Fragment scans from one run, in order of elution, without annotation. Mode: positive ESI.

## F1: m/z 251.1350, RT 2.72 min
MAJOR: 191.1046, 251.1350
MODERATE: 98.9759, 112.0847, 119.0853, 125.0947, 135.0853, 163.9822, 174.8799, 189.0906, 192.1068, 197.1571, 198.9840, 199.0850, 204.0636, 207.0506, 214.1123, 215.1287, 231.1439, 232.0697, 233.0792, 235.1537, 242.0875, 249.1157
MINOR: 189.0441, 191.8066

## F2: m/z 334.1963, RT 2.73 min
MAJOR: 105.0734, 109.0639, 109.1012, 120.0788, 131.9910, 139.0746, 141.0934, 147.0778, 149.0590, 160.1295, 171.0653, 173.1284, 175.0718, 181.0508, 201.1246, 202.1371, 206.1077, 215.1696, 219.0772, 219.1331, 223.1743, 226.8421, 297.1788, 306.9703, 316.1812, 332.1577, 334.1921
MODERATE: 235.0653

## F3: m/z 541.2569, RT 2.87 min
MAJOR: 181.0499, 219.1006, 220.1077, 237.1091, 541.2629
MODERATE: 131.9797, 132.9842, 137.0565, 140.0658, 175.0720, 186.1201, 221.0798, 223.1300, 228.1376, 263.1452, 302.1621, 321.1497, 325.0933, 333.1442, 357.0150, 360.2187, 395.4780, 440.7235, 467.4165, 496.9218, 508.0040, 539.1829, 539.2699

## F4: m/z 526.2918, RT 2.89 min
MAJOR: 181.0484, 526.2902
MODERATE: 158.9932, 175.1141, 182.0823, 209.0810, 209.1960, 210.1229, 219.0968, 225.0882, 233.1675, 247.0463, 252.0805, 278.1552, 281.1305, 283.0972, 303.0717, 307.1502, 311.1469, 313.0933, 339.1691, 417.0899, 451.2357, 461.2866, 491.1777, 506.3230, 507.7130, 508.2820

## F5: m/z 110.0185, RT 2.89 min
MAJOR: 77.9976, 79.0210, 87.0027, 88.0181, 96.0096, 99.0117, 110.0211

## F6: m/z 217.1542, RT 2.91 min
MAJOR: 87.0547, 93.0626, 94.0587, 95.0290, 95.0845, 111.0872, 121.1007, 137.0566, 139.1194, 146.9912, 156.9544, 170.0609, 173.0835, 180.0895, 199.0909, 217.1516
MINOR: 119.8547

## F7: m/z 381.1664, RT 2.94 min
MAJOR: 121.0361, 179.0718, 181.0492, 207.0668, 208.0647, 242.0816, 255.1006, 285.1412, 305.1414, 317.0695, 323.1703, 361.1174, 379.2316, 381.1678
MODERATE: 121.0569, 167.0726, 169.0874, 182.0475, 201.0902, 288.0894, 309.1759, 311.1400, 320.1495, 361.1741, 362.1671, 363.1556, 365.2924, 379.1877

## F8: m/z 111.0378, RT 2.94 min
MAJOR: 87.0009, 97.0336, 99.0143, 106.0355

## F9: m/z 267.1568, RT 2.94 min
MAJOR: 249.1121, 251.1188, 267.1545
MODERATE: 95.0852, 99.0403, 111.0725, 117.0916, 153.0883, 157.0665, 159.1236, 160.0830, 170.0686, 179.0984, 184.0513, 189.0608, 202.0555, 203.0684, 208.1393, 213.1102, 214.1272, 219.0981, 226.0407, 230.0635, 232.1368, 233.1251, 234.0669, 250.1067, 258.0812

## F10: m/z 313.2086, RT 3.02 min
MAJOR: 177.1104, 296.1830, 296.6859
MODERATE: 75.1069, 89.0571, 102.0669, 124.0786, 133.0864, 134.0875, 149.0580, 151.0657, 155.0977, 161.1285, 166.0905, 167.1003, 177.0742, 197.1098, 199.1217, 200.0429, 202.1431, 207.0737, 221.1367, 243.1499, 254.1457, 254.1869, 293.1372, 297.1404, 297.1766

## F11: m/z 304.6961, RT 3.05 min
MAJOR: 89.0577, 103.0518, 117.0594, 133.0861, 238.0775, 296.0941
MODERATE: 113.0634, 137.0567, 155.0699, 157.0940, 163.1156, 177.1110, 189.0938, 199.1247, 221.1392, 240.1525, 242.1066, 243.1532, 253.1360, 259.2419, 274.0990, 282.0934, 289.1535, 291.0971, 291.1243, 292.1053, 296.1796, 297.1178

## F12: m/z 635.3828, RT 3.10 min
MAJOR: 133.0854, 221.1323, 635.3865
MODERATE: 89.0581, 129.1020, 131.0768, 134.0892, 156.0938, 177.1142, 178.1126, 227.1089, 261.1143, 263.1516, 327.2084, 343.1088, 344.1554, 351.1757, 354.1287, 370.2139, 372.2439, 377.1927, 401.1515, 519.2855, 563.2225, 581.3265, 591.3438, 596.2364, 617.2722

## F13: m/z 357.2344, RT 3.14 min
MAJOR: 89.0570, 133.0847, 177.1124, 199.1225, 221.1374, 340.2079, 340.7102
MODERATE: 90.0590, 102.0658, 124.0790, 142.0893, 166.0892, 189.0961, 195.1289, 210.1180, 243.1515, 265.1589, 287.1745, 318.1893, 318.6996, 341.2128, 348.7188, 349.2095, 351.1984
MINOR: 208.1362, 232.1211, 284.2018, 300.2264

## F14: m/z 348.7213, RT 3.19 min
MAJOR: 89.0576, 132.0986, 133.0852, 134.0892, 146.1200, 151.0951, 155.1021, 177.1112, 178.1234, 186.0010, 188.0781, 188.1026, 199.0965, 201.0902, 219.1216, 221.1378, 232.0700, 245.0445, 252.1311, 258.1930, 268.1805, 283.1776, 287.1186, 289.1567, 304.1990, 330.1216, 340.2091, 340.7050

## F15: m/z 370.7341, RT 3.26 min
MAJOR: 87.0101, 89.0600, 95.0870, 102.0591, 110.0335, 119.0832, 133.0969, 163.1128, 167.1078, 175.1140, 184.1051, 188.1570, 189.1317, 193.1583, 199.1237, 211.1687, 221.1359, 230.1447, 235.1355, 252.1718, 257.1588, 287.1755, 325.1663, 335.2264, 341.1047, 348.7768, 351.2314, 369.2334

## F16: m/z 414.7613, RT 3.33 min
MAJOR: 87.0399, 89.0599, 102.0673, 133.0857, 177.1111, 221.1396, 406.2473
MODERATE: 107.0842, 111.0725, 134.0905, 144.0750, 164.1097, 165.0891, 175.0997, 179.1152, 199.1314, 212.0610, 212.1305, 213.1045, 227.0910, 229.0605, 230.1389, 239.1491, 243.1511, 244.1429, 260.0682, 353.2353, 355.2071

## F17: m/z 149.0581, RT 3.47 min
MAJOR: 105.0349, 114.0399, 149.0576
MODERATE: 113.9635

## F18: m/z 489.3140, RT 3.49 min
MAJOR: 89.0601, 133.0852, 177.1123, 472.7842, 480.7979, 483.7763
MODERATE: 126.0975, 142.0894, 161.1048, 163.0673, 164.1021, 188.1011, 219.0657, 221.1422, 231.1714, 232.1215, 243.1463, 250.0206, 253.0896, 317.7070, 327.0945, 395.2450, 409.1584, 430.2284, 430.8982, 436.8968, 457.2650, 464.1261

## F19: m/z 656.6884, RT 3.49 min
MAJOR: 132.1054, 239.1245, 259.1138, 281.0306, 291.1648, 480.1947, 604.3414, 621.6661, 656.6840
MODERATE: 111.0432, 189.0827, 200.0766, 224.0754, 250.1117, 268.0764, 327.1304, 330.2371, 355.0497, 379.2110, 389.2213, 392.2195, 395.2371, 403.1530, 409.2509, 447.2247, 476.2083, 572.1749, 650.3425

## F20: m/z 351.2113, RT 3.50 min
MAJOR: 161.1008, 189.1128, 197.0625, 209.1214, 235.0900, 236.0908, 259.0914, 299.1290, 333.2049, 351.2115
MODERATE: 149.0907, 167.0669, 175.1142, 178.0862, 179.0691, 187.1115, 188.1162, 199.0011, 207.0194, 226.0198, 229.1568, 255.1483, 293.1253, 315.1786, 331.0975, 335.1721, 335.3105, 337.1805

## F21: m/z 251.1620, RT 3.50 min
MAJOR: 93.0645, 99.0452, 118.0940, 149.0640, 207.1367, 209.1127, 215.1320, 232.0760
MODERATE: 101.9769, 143.1007

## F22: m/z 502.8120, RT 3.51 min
MAJOR: 89.0578, 133.0856, 155.0980, 177.1139, 243.1541
MODERATE: 95.0096, 102.0673, 131.0792, 133.0645, 167.1055, 178.1154, 202.1234, 217.1135, 221.1433, 225.1540, 235.0931, 249.1519, 309.1131, 327.2060, 396.1981, 410.0477, 417.1997, 430.0759, 437.2792, 456.1478, 486.2208, 494.8062, 500.0558

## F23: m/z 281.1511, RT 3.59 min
MAJOR: 96.0842, 99.0452, 101.0595, 107.0472, 134.1030, 139.0443, 159.0709, 172.1202, 182.0663, 187.1085, 205.1188, 211.0774, 245.1544, 247.0995
MODERATE: 125.0927, 133.0599, 178.9866, 214.8230, 222.0416, 245.1222, 247.1307, 254.0697, 258.9089
MINOR: 213.1944

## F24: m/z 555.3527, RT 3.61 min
MAJOR: 105.0735, 139.0724, 146.0911, 150.0948, 171.0603, 197.0986, 221.0621, 252.1214, 252.1593, 279.1706, 300.1233, 319.1861, 322.0766, 352.2270, 354.2109, 357.1277, 367.1450, 372.0943, 460.2452, 483.1656, 497.2321, 508.1698, 538.8249, 546.8326, 546.8868, 547.3447, 547.8262, 555.3566

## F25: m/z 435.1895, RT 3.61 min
MAJOR: 107.0492, 114.9225, 121.0367, 124.0852, 125.0415, 139.1122, 157.0863, 167.0683, 181.0590, 195.0943, 207.1423, 217.1426, 225.0762, 233.1674, 235.1722, 244.1645, 249.1662, 267.0129, 278.1816, 281.1638, 285.1243, 336.1079, 343.0793, 349.0109, 363.1904, 393.1056, 433.2240, 435.1929

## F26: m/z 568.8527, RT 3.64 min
MAJOR: 89.0583, 102.0681, 109.0639, 113.0759, 131.0722, 137.0565, 140.0658, 184.0708, 191.1135, 207.0650, 221.1495, 250.1303, 265.1612, 325.1089, 342.1813, 349.1965, 357.3981, 370.1219, 384.1001, 417.1627, 430.2733, 455.1246, 517.2441, 518.1986, 532.3038, 533.7817, 560.3365, 567.3251

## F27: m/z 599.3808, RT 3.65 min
MAJOR: 124.0834, 133.0643, 133.0840, 147.0103, 153.0930, 167.0657, 181.0482, 190.0869, 223.1238, 239.1057, 243.1526, 244.1518, 280.0945, 287.1787, 288.1768, 309.1125, 311.0869, 312.0835, 449.7879, 564.3312, 578.7836, 582.3344, 590.8696, 591.8542, 592.3720, 597.2216, 597.3531, 599.3803

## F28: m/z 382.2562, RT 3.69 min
MAJOR: 105.0673, 107.0429, 135.1175, 167.1027, 183.0626, 195.0970, 215.1259, 216.1359, 229.0332, 231.0835, 233.1703, 248.1597, 255.1353, 281.1903, 290.2120, 296.1004, 310.2146, 336.1697, 343.0276, 345.1677, 346.2460, 347.2279, 363.1561, 364.2480, 366.0752, 366.2274, 366.2654, 367.2705

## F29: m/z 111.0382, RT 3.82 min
MAJOR: 86.9991, 88.0256, 95.0290, 97.0249
MODERATE: 79.0193

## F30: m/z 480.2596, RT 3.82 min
MAJOR: 80.0529, 89.0577, 102.0662, 106.0458, 107.0486, 133.0844, 144.0774, 155.0945, 177.1121, 199.1245, 218.0576, 221.1351, 239.2167, 243.1530, 260.0970, 283.1692, 397.2427, 473.1634, 477.2272, 477.2803
MODERATE: 134.0989, 142.0894, 281.2939, 283.2076, 287.1656, 315.1938, 336.1810, 469.9344

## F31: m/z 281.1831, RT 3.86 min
MAJOR: 95.0484, 107.0513, 110.0920, 129.0659, 135.1156, 137.0962, 141.1030, 153.1046, 159.1119, 161.1360, 181.0832, 185.1406, 199.0824, 202.1713, 205.1217, 221.1491, 238.1958, 245.1752, 247.1370, 247.1839, 264.1330
MODERATE: 143.0840, 201.1240, 220.1705, 239.1890, 265.1776, 267.1657, 281.1803

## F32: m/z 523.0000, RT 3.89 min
MAJOR: 89.0591, 102.0658, 133.0865, 134.0846, 177.1118, 221.1410, 243.1497
MODERATE: 124.0845, 132.0574, 146.0888, 165.1147, 166.0868, 167.0695, 197.1267, 232.1306, 276.1762, 287.1836, 295.1403, 296.6929, 309.1851, 335.1322, 339.7107, 356.1181, 383.1038, 498.4522, 498.4922, 520.3036, 521.3013

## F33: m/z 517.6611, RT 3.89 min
MAJOR: 80.0529, 103.0457, 107.0513, 133.0838, 146.0888, 155.0723, 166.0907, 167.0721, 168.0996, 177.1113, 189.0362, 190.1202, 199.1261, 217.1340, 219.0569, 221.1385, 223.1237, 237.1152, 243.1484, 265.1647, 274.0824, 287.1758, 324.1852, 343.2047, 385.4692, 391.1926, 429.2353, 463.3428

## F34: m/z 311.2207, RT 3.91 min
MAJOR: 107.0986, 111.0809, 117.0916, 125.0950, 127.1107, 128.1123, 137.0951, 140.1224, 143.0841, 151.1097, 156.0764, 169.1159, 191.1054, 194.1681, 195.1360, 209.0868, 211.1722, 219.1363, 251.0652, 254.1046, 265.1161, 275.2004, 277.1417, 277.1781, 279.0977, 295.1539, 295.1983, 311.2180

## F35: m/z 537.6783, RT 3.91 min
MAJOR: 89.0576, 133.0856, 148.0729, 155.1019, 177.1116, 199.1210, 221.1370, 350.2266, 353.2091, 528.2758
MODERATE: 102.0642, 107.0801, 117.0893, 143.1078, 144.0769, 173.1075, 190.1174, 194.1376, 200.1216, 243.1538, 276.1629, 322.1838, 331.1915, 524.9683, 528.9979, 530.8788, 532.0132, 534.3035

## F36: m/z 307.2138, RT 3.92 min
MAJOR: 99.0531, 137.1008, 147.1214, 165.0636, 190.0817, 192.9070, 195.0833, 199.1666, 202.1629, 212.0668, 214.0952, 218.0635, 221.1893, 245.1534, 246.1567, 248.1882, 261.9374, 264.0716, 264.2138, 305.1900, 307.2092
MODERATE: 92.9763, 122.8417, 139.0771, 190.9873, 199.1862, 262.1723

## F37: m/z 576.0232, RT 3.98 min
MAJOR: 89.0603, 102.0712, 117.0894, 133.0842, 155.0944, 161.1133, 177.1177, 199.1216, 211.0777, 243.1457, 247.0909, 393.2869, 403.2525, 405.2249, 408.7401, 461.2480, 503.3771, 509.1876, 517.2534, 519.2990, 519.3760, 557.2701
MODERATE: 146.0935, 209.0752, 217.1602, 232.1244, 328.1197, 387.0904

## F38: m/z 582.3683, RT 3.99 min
MAJOR: 89.0583, 102.0693, 133.0621, 133.0853, 155.0944, 165.0788, 177.1106, 186.1255, 190.1228, 199.1256, 235.1142, 252.1688, 265.1775, 289.1633, 314.8608, 317.7139, 344.2106, 349.8842, 359.2233, 371.1860, 371.2358, 549.2277, 577.0303
MODERATE: 195.1351, 285.0739, 370.1412, 448.2255, 576.0159

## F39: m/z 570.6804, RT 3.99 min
MAJOR: 90.0590, 124.0786, 135.0439, 146.0935, 155.0994, 161.1259, 177.1111, 179.0770, 186.1147, 208.1392, 210.1430, 243.1559, 257.1206, 261.1078, 277.1448, 277.1812, 279.1839, 280.2345, 291.1578, 295.6902, 309.2002, 316.8570, 325.1126, 367.2157, 474.2621, 481.3058, 518.3300, 561.1532

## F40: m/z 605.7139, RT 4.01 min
MAJOR: 89.0602, 101.0555, 133.0860, 177.1135, 199.1245, 221.1402, 605.7125
MODERATE: 102.0653, 113.0739, 144.0791, 168.0808, 174.0714, 175.1089, 191.0678, 213.2119, 223.1064, 243.1499, 252.1759, 262.1208, 271.1657, 342.1927, 364.2104, 379.2303, 428.6753, 456.0713, 498.2791, 503.3150, 603.3585

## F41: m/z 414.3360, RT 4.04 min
MAJOR: 414.3366
MINOR: 107.0863, 113.0654, 114.1015, 119.0465, 125.0927, 146.1897, 151.0755, 167.0669, 169.0978, 177.0980, 181.0511, 181.1019, 191.0642, 247.1120, 267.1560, 279.7922, 297.1176, 317.0837, 363.2463, 379.2110, 379.2482, 397.2672, 398.6829, 399.1395, 409.0137, 412.2041, 412.3252

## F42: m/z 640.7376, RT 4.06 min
MAJOR: 87.0417, 89.0601, 124.0876, 133.0858, 133.1058, 177.1113, 221.1360, 243.1540, 265.1678, 271.1741, 329.1542, 350.2191, 380.1561, 437.0714, 467.2879, 487.2953, 494.3110, 511.2085, 572.6267, 635.3873, 636.3441
MODERATE: 81.8954, 132.9797, 139.0725, 379.2381, 537.8316, 621.8149, 634.7309

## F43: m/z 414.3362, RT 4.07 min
MAJOR: 414.3362
MODERATE: 133.0622, 143.1030, 153.0956, 159.1271, 169.0848, 175.1115, 183.1004, 191.0669, 201.1578, 217.1234, 221.1153, 231.0686, 233.0734, 239.1644, 253.0314, 253.1579, 261.1889, 291.1688, 295.1880, 296.1417, 327.2526, 345.2147, 350.0888, 362.2364, 365.1328, 379.2882, 382.3063

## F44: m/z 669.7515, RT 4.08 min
MAJOR: 89.0575, 129.0568, 133.0841, 143.0103, 146.0959, 163.1180, 177.0556, 177.1097, 203.1278, 219.0656, 221.1414, 231.0928, 247.1651, 264.0812, 274.0625, 300.1819, 315.2636, 337.2534, 340.9838, 343.9637, 344.1812, 355.2032, 516.3226, 637.7136, 661.3527, 663.6655, 667.4002, 669.7607

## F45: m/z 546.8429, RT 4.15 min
MAJOR: 89.0581, 102.0683, 111.0703, 124.0812, 133.0846, 177.1112, 283.1730
MODERATE: 80.0506, 87.0491, 117.0890, 131.0731, 134.0910, 143.1125, 190.1140, 197.1098, 199.1255, 200.1356, 221.1422, 233.1583, 235.8220, 243.1513, 261.1078, 278.1783, 371.2338, 396.1820, 403.2565, 416.7285, 545.3315

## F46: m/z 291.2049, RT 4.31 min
MAJOR: 99.0432, 105.0939, 109.1117, 110.0961, 123.0841, 147.1116, 148.1236, 161.1279, 173.1283, 178.0913, 194.1236, 204.1319, 205.0845, 209.0435, 215.1726, 217.1777, 229.1897, 230.0000, 248.2005, 248.2350, 250.9327, 251.8342, 257.1907, 272.3176, 273.1153
MODERATE: 105.0694, 213.1652

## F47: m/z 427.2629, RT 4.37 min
MAJOR: 99.0401, 124.0830, 125.0570, 141.0840, 143.1125, 149.0930, 155.1018, 177.1270, 205.1555, 209.1062, 209.1231, 213.1130, 217.0693, 220.0848, 221.1478, 227.1687, 271.2034, 327.1302, 329.0530, 347.2490, 380.2488, 393.2277, 395.2306, 411.2654, 413.2458, 425.2173, 425.2449, 427.2649

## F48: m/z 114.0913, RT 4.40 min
MAJOR: 114.0909
MINOR: 97.0610

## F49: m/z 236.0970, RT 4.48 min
MAJOR: 132.1007, 135.1155, 178.1259, 200.1412, 211.0026, 217.1367, 227.0549, 231.0927, 236.0937

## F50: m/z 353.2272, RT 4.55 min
MAJOR: 117.0872, 123.0774, 129.0545, 141.0108, 145.0524, 159.1209, 170.1203, 181.0295, 199.1047, 228.1555, 245.1843, 269.0860, 274.1446, 277.1414, 294.8702, 296.2509, 301.2193, 309.0692, 312.2628, 321.2029, 335.1827, 335.2191, 337.1728, 337.2617, 339.2201, 339.2567, 351.1755, 351.2036

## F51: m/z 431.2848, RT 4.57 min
MAJOR: 102.0651, 105.0714, 114.0907, 125.0903, 147.0802, 151.1487, 159.0883, 161.1334, 163.1128, 166.1276, 173.1309, 225.0553, 245.1283, 267.3215, 295.2322, 301.2469, 321.2457, 333.1985, 371.2537, 372.0980, 390.1313, 395.3038, 412.0543, 413.2497, 414.2282, 414.2646, 415.2241, 429.2471

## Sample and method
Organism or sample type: Homo sapiens
MS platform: maXis
Sample: method: C18 positive ESI, maXis Q-TOF; clinical group: healthy; material: skin swab, Arm; treatment: personal products resumed; time: week 8
Project: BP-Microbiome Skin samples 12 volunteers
